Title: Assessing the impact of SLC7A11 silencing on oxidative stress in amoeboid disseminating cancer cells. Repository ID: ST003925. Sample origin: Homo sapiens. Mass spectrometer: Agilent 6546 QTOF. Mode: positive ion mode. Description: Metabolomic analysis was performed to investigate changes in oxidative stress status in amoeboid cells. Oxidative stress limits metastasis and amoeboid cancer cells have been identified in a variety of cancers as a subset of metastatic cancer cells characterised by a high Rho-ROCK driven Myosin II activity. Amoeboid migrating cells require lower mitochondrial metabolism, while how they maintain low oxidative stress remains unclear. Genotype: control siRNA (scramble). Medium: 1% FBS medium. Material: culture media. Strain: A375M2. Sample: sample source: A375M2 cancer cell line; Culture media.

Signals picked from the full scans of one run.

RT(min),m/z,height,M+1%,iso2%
4.25,284.006,8.8e3,-,-
4.25,169.096,8.3e3,-,-
4.25,230.980,6.9e3,-,-
4.25,110.034,6.8e3,-,-
4.25,390.965,5.6e3,-,-
4.27,360.021,3.0e4,-,-
4.27,241.153,2.8e4,16,-
4.27,344.044,2.0e4,-,-
4.27,473.086,1.9e4,47,-
4.27,536.155,1.1e4,-,-
4.27,304.184,9.3e3,26,-
4.27,511.045,8.5e3,-,-
4.27,382.003,6.8e3,-,-
4.27,413.047,6.1e3,-,-
4.27,313.149,5.7e3,-,-
4.28,199.070,1.5e4,-,-
4.28,153.101,1.1e4,-,-
4.28,775.282,5.5e3,-,-
4.30,344.128,3.7e4,-,-
4.30,269.042,3.5e4,14,-
4.30,142.085,3.0e4,-,-
4.30,116.070,2.7e4,-,-
4.30,167.080,2.7e4,14,-
4.30,254.159,2.1e4,18,-
4.30,251.032,2.0e4,14,-
4.30,114.102,1.9e4,-,-
4.30,112.086,1.9e4,-,-
4.30,282.154,1.8e4,-,-
4.30,459.012,1.6e4,-,-
4.30,300.434,1.4e4,-,-
4.30,304.136,1.1e4,-,-
4.30,300.413,1.1e4,-,-
4.30,115.086,9.9e3,-,-
4.30,300.455,9.6e3,30,-
4.30,300.496,9.0e3,-,-
4.30,313.010,8.9e3,-,-
4.30,621.303,8.1e3,-,-
4.30,300.474,8.1e3,39,-
4.30,442.051,7.2e3,-,-
4.30,520.089,6.4e3,-,-
4.30,131.128,5.9e3,-,-
4.30,205.027,5.6e3,-,-
4.30,266.112,5.6e3,-,-
4.32,174.110,3.3e4,-,-
4.32,599.322,3.2e4,36,-
4.32,213.122,3.1e4,15,-
4.32,224.102,2.5e4,13,-
4.32,169.132,1.9e4,-,-
4.32,189.050,1.8e4,20,18
4.32,448.061,1.8e4,-,-
4.32,251.068,1.8e4,-,-
4.32,319.019,1.6e4,15,-
4.32,539.143,1.6e4,53,-
4.32,143.080,1.6e4,-,-
4.32,235.055,1.4e4,-,-
4.32,110.059,1.3e4,-,-
4.32,273.050,1.2e4,-,-
4.32,240.133,1.1e4,-,-
4.32,239.149,9.8e3,-,-
4.32,514.074,8.5e3,-,-
4.32,516.963,8.0e3,-,-
4.32,432.084,7.7e3,-,-
4.32,223.105,7.3e3,-,-
4.32,253.065,7.1e3,-,-
4.32,536.056,6.3e3,-,-
4.32,467.152,5.8e3,-,-
4.33,281.060,2.0e4,25,22
4.33,494.982,2.0e4,-,-
4.33,365.940,1.7e4,-,-
4.33,327.065,1.3e4,-,-
4.33,457.022,9.3e3,-,-
4.33,100.075,8.0e3,-,-
4.33,387.922,7.7e3,-,-
4.33,476.060,6.9e3,-,-
4.33,300.541,6.0e3,-,-
4.33,168.064,5.9e3,-,-
4.33,301.029,5.9e3,-,-
4.33,542.073,5.7e3,-,-
4.35,497.116,3.9e4,22,-
4.35,173.091,2.8e4,10,-
4.35,325.036,2.1e4,14,-
4.35,295.031,8.5e3,-,-
4.35,343.043,6.8e3,-,-
4.35,541.902,6.5e3,-,-
4.35,470.043,6.5e3,-,-
4.35,538.946,5.9e3,-,-
4.35,393.938,5.9e3,-,-
4.35,168.004,5.7e3,-,-
4.37,127.086,2.3e4,-,-
4.37,352.097,2.1e4,33,17
4.37,100.038,1.8e4,-,-
4.37,390.056,1.5e4,21,-
4.37,156.092,1.5e4,-,-
4.37,124.023,1.2e4,-,-
4.37,519.921,9.2e3,-,-
4.37,381.906,9.1e3,-,-
4.37,374.078,9.0e3,-,-
4.37,106.013,8.8e3,-,-
4.37,481.138,7.8e3,-,-
4.37,541.079,7.1e3,-,-
4.38,239.032,3.1e4,13,-
4.38,439.111,3.1e4,17,-
4.38,122.069,2.1e4,-,-
4.38,327.981,1.3e4,-,-
4.38,127.050,1.3e4,-,-
4.38,401.007,1.0e4,-,-
4.38,396.073,9.3e3,-,-
4.38,227.032,8.7e3,-,-
4.38,581.984,8.6e3,-,-
4.38,417.243,8.2e3,-,-
4.38,198.024,7.7e3,-,-
4.38,423.133,6.9e3,-,-
4.38,152.018,6.6e3,-,-
4.38,566.007,5.8e3,-,-
4.40,458.959,1.4e4,-,-
4.40,399.017,1.3e4,37,-
4.40,214.000,1.2e4,-,-
4.40,461.092,8.4e3,-,-
4.40,258.027,7.6e3,-,-
4.40,442.996,6.3e3,-,-
4.42,436.976,2.7e4,11,-
4.42,110.974,2.3e4,-,-
4.42,420.999,5.9e3,-,-
4.42,220.944,5.6e3,-,-
4.43,452.943,1.4e4,-,-
4.43,171.111,1.1e4,-,-
4.43,239.042,7.5e3,-,-
4.43,590.957,5.6e3,-,-
4.47,129.101,5.7e3,-,-
4.50,267.143,3.4e4,17,-
4.52,236.898,3.5e4,-,-
4.52,135.002,7.7e3,-,-
4.52,450.807,6.7e3,-,-
4.52,246.933,6.1e3,-,-
4.53,394.979,1.6e4,-,-
4.53,214.926,1.1e4,-,-
4.53,264.897,8.4e3,-,-
4.53,610.804,6.6e3,-,-
4.53,326.121,5.9e3,-,-
4.55,348.911,8.9e3,-,-
4.55,126.936,8.1e3,-,-
4.55,258.880,7.1e3,-,-
4.55,224.905,5.5e3,-,-
4.58,203.051,3.0e4,-,-
4.58,117.930,7.7e3,-,-
4.60,111.054,7.6e3,-,-
4.62,138.065,2.6e4,-,-
4.62,218.888,9.4e3,-,-
4.63,312.103,9.8e3,-,-
4.63,326.917,6.5e3,-,-
4.65,255.095,6.8e3,-,-
4.70,374.903,9.7e3,22,-
4.70,374.914,9.3e3,-,-
4.70,214.926,9.2e3,-,-
4.72,290.122,1.2e4,17,-
4.72,205.065,8.6e3,-,-
4.73,275.060,2.0e4,-,-
4.75,243.169,5.9e3,-,-
4.77,260.195,2.3e4,20,-
4.77,254.081,2.1e4,-,-
4.77,206.011,7.1e3,-,-
4.77,187.096,6.9e3,-,-
4.80,488.969,5.9e3,-,-
4.82,166.065,7.0e3,-,-
4.82,446.009,6.5e3,-,-
4.82,132.064,5.8e3,-,-
4.83,143.080,2.3e4,9,-
4.83,138.080,1.5e4,-,-
4.83,374.914,1.1e4,-,-
4.83,313.148,8.0e3,-,-
4.88,157.096,3.0e4,-,-
4.88,183.092,6.0e3,-,-
4.88,382.004,5.7e3,-,-
4.88,139.085,5.6e3,-,-
4.90,203.101,7.2e3,-,-
4.90,412.169,7.1e3,34,-
4.90,167.091,5.6e3,-,-
4.92,118.040,9.1e3,-,-
4.92,482.953,8.3e3,-,-
4.93,239.032,1.0e4,-,-
4.93,198.961,7.0e3,-,-
4.95,433.937,8.3e3,-,-
4.95,158.116,5.6e3,-,-
4.97,128.070,3.5e4,10,-
4.97,262.127,1.9e4,-,-
4.97,112.038,9.6e3,-,-
4.97,664.930,6.0e3,-,-
4.98,213.085,2.1e4,15,-
4.98,232.099,1.5e4,-,-
4.98,167.080,1.4e4,-,-
4.98,219.016,1.3e4,-,-
4.98,620.968,1.3e4,-,-
4.98,116.070,1.2e4,-,-
4.98,101.038,1.1e4,-,-
4.98,420.105,1.0e4,-,-
4.98,118.071,9.6e3,-,-
4.98,100.075,8.7e3,-,-
4.98,631.188,6.1e3,-,-
4.98,115.086,6.1e3,-,-
4.98,139.085,5.5e3,-,-
